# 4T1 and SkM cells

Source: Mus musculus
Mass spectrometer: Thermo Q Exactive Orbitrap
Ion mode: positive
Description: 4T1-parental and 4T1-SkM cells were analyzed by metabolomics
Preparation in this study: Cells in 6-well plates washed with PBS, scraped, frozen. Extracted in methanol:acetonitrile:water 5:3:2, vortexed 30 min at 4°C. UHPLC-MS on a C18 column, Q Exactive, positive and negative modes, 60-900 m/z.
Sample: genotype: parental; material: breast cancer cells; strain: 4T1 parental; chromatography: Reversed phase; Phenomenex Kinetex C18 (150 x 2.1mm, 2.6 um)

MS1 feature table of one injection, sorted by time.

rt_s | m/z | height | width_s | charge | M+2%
229 | 271.894 | 1.6e5 | 2 | - | -
229 | 153.959 | 1.5e5 | 4 | - | -
229 | 193.974 | 1.4e5 | 2 | - | -
229 | 104.507 | 1.4e5 | 3 | - | -
229 | 224.988 | 4.1e5 | 9 | - | -
229 | 94.547 | 4.0e5 | 2 | - | -
229 | 109.042 | 4.0e5 | 3 | - | -
229 | 167.506 | 3.7e5 | 2 | - | -
229 | 81.045 | 3.4e5 | 10 | - | -
229 | 79.018 | 3.3e5 | 2 | - | -
229 | 178.949 | 3.3e5 | 3 | - | -
229 | 184.010 | 3.2e5 | 3 | - | -
229 | 302.914 | 3.2e5 | 3 | - | -
229 | 104.532 | 2.9e5 | 3 | - | -
229 | 287.888 | 2.8e5 | 3 | - | -
229 | 362.326 | 2.7e5 | 3 | - | -
229 | 129.555 | 2.7e5 | 2 | - | -
229 | 73.532 | 2.7e5 | 2 | - | -
229 | 84.081 | 2.5e5 | 14 | - | -
229 | 80.049 | 2.4e5 | 6 | - | -
229 | 304.913 | 2.4e5 | 2 | - | -
229 | 327.918 | 2.3e5 | 2 | - | -
229 | 82.019 | 2.3e5 | 2 | - | -
229 | 261.465 | 2.2e5 | 3 | - | -
229 | 297.956 | 1.8e5 | 3 | - | -
229 | 103.532 | 1.6e5 | 5 | - | -
229 | 323.884 | 1.0e5 | 3 | - | -
229 | 150.988 | 3.4e5 | 3 | - | -
229 | 184.099 | 3.1e5 | 3 | - | -
229 | 154.967 | 3.0e5 | 7 | - | -
229 | 327.932 | 3.0e5 | 4 | - | -
229 | 256.915 | 2.7e5 | 3 | - | -
229 | 108.961 | 2.6e5 | 3 | - | -
229 | 313.928 | 2.5e5 | 3 | - | -
229 | 141.951 | 2.2e5 | 3 | - | -
229 | 243.002 | 2.2e5 | 3 | - | -
229 | 134.029 | 2.0e5 | 2 | - | -
229 | 326.920 | 2.0e5 | 3 | - | -
229 | 192.976 | 1.9e5 | 3 | - | -
229 | 212.032 | 1.8e5 | 3 | - | -
